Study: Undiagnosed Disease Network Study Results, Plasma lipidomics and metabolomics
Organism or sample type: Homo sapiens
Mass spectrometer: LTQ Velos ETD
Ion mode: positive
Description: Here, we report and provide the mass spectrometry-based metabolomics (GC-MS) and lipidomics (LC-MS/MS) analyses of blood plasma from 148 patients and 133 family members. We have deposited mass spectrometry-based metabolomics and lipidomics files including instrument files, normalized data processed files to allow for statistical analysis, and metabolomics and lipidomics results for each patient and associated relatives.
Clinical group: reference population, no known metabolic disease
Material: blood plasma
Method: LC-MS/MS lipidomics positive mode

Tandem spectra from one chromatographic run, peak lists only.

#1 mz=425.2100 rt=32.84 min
123.123	5
223.121	4
237.126	6
267.133	5
281.216	5
295.258	10
325.208	5
337.190	9
343.130	5
351.281	6
365.182	100
367.152	12
379.328	5
380.992	7
389.220	8
406.345	15
407.319	51
408.398	18

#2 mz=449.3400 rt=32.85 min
115.075	16
132.987	16
133.086	28
149.022	14
203.252	10
221.055	100
277.141	16
294.242	12
335.124	51
337.236	18
342.929	12
346.310	17
361.196	13
369.296	22
389.195	13
389.246	13
391.360	12
431.298	16

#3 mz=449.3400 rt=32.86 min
99.103	8
239.136	11
289.152	10
290.192	15
291.183	21
308.251	8
335.124	40
361.214	15
369.224	12
387.259	12
389.293	34
391.258	20
403.319	12
405.313	14
413.197	21
430.438	18
431.339	100
432.346	21

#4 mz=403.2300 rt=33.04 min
269.208	1
273.117	2
283.285	100
284.270	23
311.306	1
313.323	2
329.123	27
343.178	2
345.233	2
359.232	1
361.209	3
367.394	1
384.216	4
385.298	12
386.233	2

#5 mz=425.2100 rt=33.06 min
123.138	6
237.116	7
281.273	8
295.251	11
309.238	4
325.167	5
337.132	12
343.154	6
351.176	7
363.311	6
365.182	100
367.185	8
379.294	5
381.285	5
389.404	9
406.361	15
407.392	59
408.380	20

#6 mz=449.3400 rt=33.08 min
141.135	24
142.109	15
239.169	18
290.142	17
291.142	25
309.309	10
319.057	15
335.109	45
361.302	11
367.230	15
369.390	18
389.163	38
391.179	27
405.410	10
413.278	22
430.511	21
431.333	100
432.235	28

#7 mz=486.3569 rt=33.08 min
102.979	31
194.098	36
209.081	46
219.145	44
241.159	34
252.313	35
265.141	80
283.265	100
311.293	50
329.167	42
354.042	33
381.147	33
401.273	50
426.294	46
479.586	39

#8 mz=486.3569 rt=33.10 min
343.109	3
353.303	4
367.383	3
398.244	7
399.278	100
401.099	18
410.385	3
412.409	3
423.842	5
426.229	14
427.158	5
428.170	13
441.291	5
444.200	4
450.350	6
451.353	9
468.361	57
469.387	52

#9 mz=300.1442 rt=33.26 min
182.877	7
199.103	59
200.151	22
201.257	4
225.187	11
226.114	6
237.228	6
240.301	17
241.200	9
242.301	8
243.225	10
244.191	5
254.231	17
256.211	11
258.315	11
264.252	8
282.222	81
283.180	100

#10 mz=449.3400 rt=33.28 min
141.152	18
142.139	15
239.148	14
290.166	21
291.185	15
309.295	19
335.144	37
361.299	12
369.313	10
389.241	44
391.222	21
403.413	16
405.348	11
413.368	12
430.337	10
431.427	100
432.277	24
440.741	12

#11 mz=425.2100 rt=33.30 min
237.127	5
251.096	4
253.177	5
267.187	5
281.121	6
295.217	11
337.197	6
351.293	6
365.134	100
367.224	13
369.195	5
379.342	6
381.259	6
383.214	5
389.278	6
406.343	12
407.287	51
408.309	22

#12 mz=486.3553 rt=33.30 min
118.129	35
181.084	44
188.146	31
210.992	29
215.147	32
255.231	40
265.141	52
283.264	100
311.295	41
329.175	69
343.126	46
367.348	42

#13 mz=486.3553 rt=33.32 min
283.226	4
311.330	4
398.369	6
399.272	100
401.249	15
411.250	3
423.241	5
425.751	9
426.446	9
427.513	4
428.237	10
444.407	6
450.247	9
451.261	13
467.702	10
468.389	44
469.387	47
477.653	3

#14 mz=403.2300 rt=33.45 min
273.059	3
283.298	100
284.260	22
312.295	1
313.298	2
318.117	1
329.120	25
343.174	2
357.314	1
361.124	4
367.363	2
384.324	4
385.279	12
386.286	4

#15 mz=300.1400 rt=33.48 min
154.023	5
199.032	47
200.014	34
225.192	4
226.245	6
240.241	21
241.187	7
242.197	7
244.123	5
254.248	7
255.259	7
256.266	10
258.276	11
265.226	8
272.172	6
282.187	55
283.209	100
284.111	6

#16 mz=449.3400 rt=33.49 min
141.148	12
142.141	9
239.194	9
289.004	8
290.177	12
291.152	18
335.095	40
361.306	9
369.358	10
389.221	28
391.329	16
403.273	8
405.271	10
413.321	14
430.403	11
431.315	100
432.350	30
440.417	8

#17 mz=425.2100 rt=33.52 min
181.141	4
237.172	5
281.243	8
295.243	12
309.259	4
337.221	9
340.094	4
351.236	4
363.292	4
365.180	100
367.321	13
379.398	6
381.195	5
382.676	4
389.276	8
406.329	14
407.304	50
408.350	24

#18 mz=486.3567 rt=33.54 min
283.258	7
311.299	5
355.219	4
382.139	4
399.190	100
401.117	15
423.049	4
425.678	5
426.341	10
427.361	4
428.170	9
441.378	4
451.246	5
467.441	7
468.390	43
469.279	44
477.458	7
486.352	36

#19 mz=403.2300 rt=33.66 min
255.043	1
269.236	1
273.121	2
283.279	100
284.297	21
313.378	2
329.132	28
343.226	2
345.157	1
357.398	1
359.155	1
361.321	3
367.277	2
384.292	6
385.308	11
386.204	3

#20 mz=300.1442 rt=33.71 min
143.000	7
199.059	57
200.124	36
211.143	10
215.059	9
226.128	10
239.976	18
240.767	10
243.185	8
254.294	11
258.021	9
264.232	7
265.168	12
272.328	8
273.307	6
281.318	9
282.271	92
283.149	100

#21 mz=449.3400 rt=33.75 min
85.090	11
133.116	9
239.173	12
289.179	9
290.283	19
291.214	20
309.303	10
335.136	40
361.194	15
369.294	13
389.111	49
391.172	22
405.244	12
407.211	9
413.276	18
430.673	20
431.416	100
432.283	15

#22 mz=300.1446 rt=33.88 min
163.119	4
199.002	39
200.091	32
212.248	5
226.204	6
239.258	6
240.170	29
241.266	5
242.153	7
244.303	4
254.246	7
255.203	4
258.225	7
265.314	7
272.190	7
281.221	6
282.245	71
283.202	100

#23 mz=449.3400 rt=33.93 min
141.140	18
239.096	15
290.244	11
291.258	17
319.377	8
335.158	45
361.298	13
364.004	10
369.399	11
389.376	42
391.182	22
403.411	9
405.274	12
413.306	16
414.371	8
430.424	12
431.343	100
432.294	25

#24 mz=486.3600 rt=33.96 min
92.909	49
92.944	56
101.140	44
104.092	50
106.050	78
107.880	50
175.791	59
234.802	52
283.260	100
308.316	52
311.293	58
322.676	53
343.129	82
343.224	74

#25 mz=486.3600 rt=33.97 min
283.261	5
311.279	4
354.276	8
367.287	4
396.195	5
398.251	7
399.240	100
401.207	15
423.162	5
426.214	15
427.138	4
428.355	12
450.417	6
451.244	7
467.402	12
468.385	54
469.312	42
477.425	6
